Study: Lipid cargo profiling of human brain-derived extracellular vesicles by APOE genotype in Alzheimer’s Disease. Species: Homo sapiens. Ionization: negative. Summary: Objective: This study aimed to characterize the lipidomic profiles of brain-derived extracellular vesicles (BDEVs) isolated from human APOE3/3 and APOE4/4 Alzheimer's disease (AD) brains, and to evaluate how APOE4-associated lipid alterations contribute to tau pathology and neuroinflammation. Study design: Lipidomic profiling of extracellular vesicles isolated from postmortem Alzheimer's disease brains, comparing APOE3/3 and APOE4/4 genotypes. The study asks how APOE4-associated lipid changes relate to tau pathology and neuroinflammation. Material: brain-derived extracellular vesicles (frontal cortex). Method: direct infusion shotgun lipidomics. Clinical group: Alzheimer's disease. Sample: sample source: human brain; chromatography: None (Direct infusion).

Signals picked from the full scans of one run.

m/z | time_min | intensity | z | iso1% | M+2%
799.534 | 2.26 | 8.5e4 | - | - | -
832.516 | 2.26 | 7.1e4 | - | - | -
914.542 | 2.26 | 6.8e4 | - | - | -
896.495 | 2.26 | 6.7e4 | - | - | -
875.614 | 2.26 | 6.5e4 | - | - | -
729.228 | 2.26 | 5.5e4 | - | - | -
744.484 | 2.26 | 5.1e4 | - | - | -
860.534 | 2.28 | 7.4e4 | - | - | -
729.546 | 2.28 | 5.8e4 | - | - | -
871.537 | 2.28 | 5.7e4 | - | - | -
825.310 | 2.31 | 6.0e4 | - | - | -
848.656 | 2.31 | 5.8e4 | - | - | -
638.369 | 2.31 | 5.6e4 | - | - | -
610.283 | 2.31 | 5.1e4 | - | - | -
828.541 | 2.34 | 7.5e4 | - | - | -
581.330 | 2.34 | 6.7e4 | - | - | -
749.533 | 2.34 | 5.9e4 | - | - | -
883.519 | 2.34 | 5.9e4 | - | - | -
732.411 | 2.34 | 5.1e4 | - | - | -
866.523 | 2.35 | 8.4e4 | - | - | -
914.506 | 2.35 | 8.2e4 | - | - | -
772.517 | 2.35 | 7.3e4 | - | - | -
745.524 | 2.35 | 6.4e4 | - | - | -
631.510 | 2.35 | 5.4e4 | - | - | -
783.539 | 2.35 | 5.2e4 | - | - | -
699.481 | 2.35 | 5.9e4 | - | - | -
711.983 | 2.36 | 7.5e4 | - | - | -
850.639 | 2.36 | 6.9e4 | - | - | -
592.951 | 2.36 | 5.5e4 | - | - | -
780.535 | 2.36 | 5.3e4 | - | - | -
736.489 | 2.37 | 7.7e4 | - | - | -
861.664 | 2.37 | 5.7e4 | - | - | -
692.945 | 2.37 | 5.5e4 | - | - | -
729.385 | 2.37 | 5.2e4 | - | - | -
845.568 | 2.38 | 6.4e4 | - | - | -
842.629 | 2.38 | 5.2e4 | - | - | -
601.499 | 2.39 | 6.3e4 | - | - | -
634.374 | 2.42 | 5.5e4 | - | - | -
872.568 | 2.42 | 6.5e4 | - | - | -
826.560 | 2.43 | 7.5e4 | - | - | -
860.596 | 2.43 | 5.4e4 | - | - | -
813.586 | 2.44 | 7.6e4 | - | - | -
849.664 | 2.44 | 7.2e4 | - | - | -
881.522 | 2.44 | 6.6e4 | - | - | -
653.494 | 2.44 | 5.5e4 | - | - | -
638.333 | 2.44 | 5.5e4 | - | - | -
889.582 | 2.44 | 5.4e4 | - | - | -
811.570 | 2.45 | 8.0e4 | - | - | -
740.014 | 2.45 | 6.4e4 | - | - | -
931.640 | 2.45 | 6.1e4 | - | - | -
674.369 | 2.45 | 5.9e4 | - | - | -
788.509 | 2.45 | 5.8e4 | - | - | -
711.982 | 2.45 | 5.7e4 | - | - | -
710.624 | 2.46 | 7.2e4 | - | - | -
591.404 | 2.47 | 6.2e4 | - | - | -
788.584 | 2.47 | 5.9e4 | - | - | -
620.358 | 2.47 | 5.4e4 | - | - | -
841.505 | 2.48 | 6.6e4 | - | - | -
594.380 | 2.48 | 5.5e4 | - | - | -
727.530 | 2.48 | 5.4e4 | - | - | -
709.443 | 2.48 | 5.4e4 | - | - | -
743.489 | 2.49 | 7.7e4 | - | - | -
880.612 | 2.49 | 6.8e4 | - | - | -
777.566 | 2.49 | 6.3e4 | - | - | -
898.546 | 2.49 | 5.9e4 | - | - | -
638.370 | 2.49 | 5.5e4 | - | - | -
729.228 | 2.49 | 5.5e4 | - | - | -
852.507 | 2.49 | 5.3e4 | - | - | -
850.639 | 2.49 | 5.2e4 | - | - | -
654.306 | 2.49 | 5.1e4 | - | - | -
670.593 | 2.52 | 5.9e4 | - | - | -
797.535 | 2.54 | 7.2e4 | - | - | -
772.517 | 2.54 | 5.9e4 | - | - | -
727.494 | 2.54 | 5.8e4 | - | - | -
758.499 | 2.54 | 5.4e4 | - | - | -
826.562 | 2.56 | 1.1e5 | - | - | -
715.005 | 2.56 | 8.3e4 | - | - | -
779.545 | 2.56 | 5.2e4 | - | - | -
725.940 | 2.57 | 7.1e4 | - | - | -
909.645 | 2.57 | 5.1e4 | - | - | -
801.514 | 2.58 | 8.3e4 | - | - | -
692.944 | 2.62 | 1.3e5 | - | - | -
736.489 | 2.62 | 6.1e4 | - | - | -
626.952 | 2.62 | 5.9e4 | - | - | -
653.494 | 2.62 | 5.7e4 | - | - | -
659.521 | 2.62 | 5.6e4 | - | - | -
899.533 | 2.62 | 5.2e4 | - | - | -
958.924 | 2.62 | 5.2e4 | - | - | -
592.950 | 2.63 | 1.2e5 | - | - | -
675.943 | 2.63 | 8.2e4 | - | - | -
925.929 | 2.63 | 6.5e4 | - | - | -
745.560 | 2.63 | 5.9e4 | - | - | -
726.947 | 2.63 | 5.8e4 | - | - | -
809.939 | 2.64 | 5.1e4 | - | - | -
581.330 | 2.67 | 6.3e4 | - | - | -
875.932 | 2.68 | 5.7e4 | - | - | -
942.929 | 2.68 | 5.4e4 | - | - | -
805.523 | 2.69 | 5.6e4 | - | - | -
914.542 | 2.70 | 6.2e4 | - | - | -
709.443 | 2.70 | 5.4e4 | - | - | -
808.529 | 2.70 | 5.4e4 | - | - | -
960.939 | 2.74 | 5.8e4 | - | - | -
788.509 | 2.74 | 5.7e4 | - | - | -
752.562 | 2.74 | 5.2e4 | - | - | -
736.991 | 2.75 | 5.4e4 | - | - | -
772.524 | 2.76 | 7.1e4 | - | - | -
788.584 | 2.76 | 6.2e4 | - | - | -
794.570 | 2.76 | 6.0e4 | - | - | -
881.502 | 2.76 | 5.4e4 | - | - | -
759.943 | 2.76 | 7.9e4 | - | - | -
720.862 | 2.76 | 6.1e4 | - | - | -
608.322 | 2.79 | 7.9e4 | - | - | -
726.948 | 2.79 | 5.5e4 | - | - | -
727.494 | 2.79 | 5.4e4 | - | - | -
606.379 | 2.79 | 5.2e4 | - | - | -
859.536 | 2.80 | 1.0e5 | - | - | -
792.939 | 2.80 | 8.5e4 | - | - | -
631.509 | 2.80 | 6.4e4 | - | - | -
867.523 | 2.80 | 6.3e4 | - | - | -
776.438 | 2.81 | 6.0e4 | - | - | -
828.541 | 2.81 | 5.4e4 | - | - | -
676.950 | 2.81 | 5.2e4 | - | - | -
830.556 | 2.82 | 6.3e4 | - | - | -
610.283 | 2.82 | 6.1e4 | - | - | -
742.499 | 2.82 | 5.7e4 | - | - | -
746.511 | 2.82 | 5.2e4 | - | - | -
674.369 | 2.83 | 6.9e4 | - | - | -
799.535 | 2.83 | 6.8e4 | - | - | -
581.276 | 2.83 | 6.8e4 | - | - | -
806.573 | 2.83 | 6.5e4 | - | - | -
654.306 | 2.83 | 6.3e4 | - | - | -
622.337 | 2.83 | 6.2e4 | - | - | -
560.301 | 2.83 | 6.1e4 | - | - | -
603.478 | 2.83 | 5.7e4 | - | - | -
788.584 | 2.83 | 5.7e4 | - | - | -
631.546 | 2.83 | 7.1e4 | - | - | -
678.364 | 2.83 | 6.3e4 | - | - | -
678.400 | 2.83 | 5.5e4 | - | - | -
805.524 | 2.83 | 5.3e4 | - | - | -
654.561 | 2.85 | 6.0e4 | - | - | -
780.535 | 2.88 | 6.8e4 | - | - | -
659.521 | 2.88 | 6.7e4 | - | - | -
637.356 | 2.88 | 5.6e4 | - | - | -
848.656 | 2.89 | 7.1e4 | - | - | -
741.507 | 2.89 | 6.5e4 | - | - | -
717.529 | 2.89 | 6.3e4 | - | - | -
604.517 | 2.89 | 6.0e4 | - | - | -
851.530 | 2.90 | 6.6e4 | - | - | -
565.335 | 2.90 | 5.9e4 | - | - | -
797.568 | 2.90 | 5.5e4 | - | - | -
565.440 | 2.95 | 1.2e5 | - | - | -
743.489 | 2.95 | 8.7e4 | - | - | -
873.681 | 2.95 | 8.5e4 | - | - | -
850.640 | 2.95 | 7.7e4 | - | - | -
808.529 | 2.95 | 7.1e4 | - | - | -
699.480 | 2.95 | 7.0e4 | - | - | -
863.641 | 2.95 | 6.8e4 | - | - | -
668.577 | 2.95 | 6.4e4 | - | - | -
697.612 | 2.95 | 6.4e4 | - | - | -
798.554 | 2.95 | 6.4e4 | - | - | -
889.583 | 2.95 | 6.4e4 | - | - | -
764.560 | 2.95 | 6.3e4 | - | - | -
894.550 | 2.95 | 6.3e4 | - | - | -
654.364 | 2.95 | 6.2e4 | - | - | -
656.512 | 2.95 | 6.1e4 | - | - | -
665.353 | 2.95 | 5.9e4 | - | - | -
852.507 | 2.95 | 5.9e4 | - | - | -
709.443 | 2.95 | 5.7e4 | - | - | -
947.516 | 2.95 | 5.6e4 | - | - | -
788.509 | 2.95 | 5.6e4 | - | - | -
654.306 | 2.95 | 5.4e4 | - | - | -
742.335 | 2.95 | 5.1e4 | - | - | -
710.624 | 2.96 | 8.3e4 | - | - | -
794.570 | 2.98 | 6.5e4 | - | - | -
896.568 | 2.98 | 6.0e4 | - | - | -
794.952 | 2.99 | 5.6e4 | - | - | -
740.013 | 2.99 | 5.6e4 | - | - | -
914.542 | 2.99 | 5.4e4 | - | - | -
828.541 | 3.00 | 7.0e4 | - | - | -
756.557 | 3.00 | 6.2e4 | - | - | -
776.439 | 3.00 | 5.9e4 | - | - | -
559.288 | 3.00 | 5.4e4 | - | - | -
699.982 | 3.00 | 5.3e4 | - | - | -
942.930 | 3.01 | 7.4e4 | - | - | -
608.358 | 3.01 | 5.3e4 | - | - | -
828.505 | 3.01 | 5.1e4 | - | - | -
826.562 | 3.02 | 8.7e4 | - | - | -
624.354 | 3.02 | 5.2e4 | - | - | -
725.940 | 3.04 | 6.8e4 | - | - | -
634.374 | 3.04 | 6.1e4 | - | - | -
682.396 | 3.04 | 5.7e4 | - | - | -
746.512 | 3.04 | 5.5e4 | - | - | -
709.945 | 3.05 | 8.6e4 | - | - | -
602.177 | 3.06 | 6.0e4 | - | - | -
908.927 | 3.06 | 5.3e4 | - | - | -
625.946 | 3.06 | 5.1e4 | - | - | -
659.949 | 3.07 | 1.1e5 | - | - | -
576.956 | 3.08 | 8.6e4 | - | - | -
727.494 | 3.08 | 6.9e4 | - | - | -
779.545 | 3.08 | 6.6e4 | - | - | -
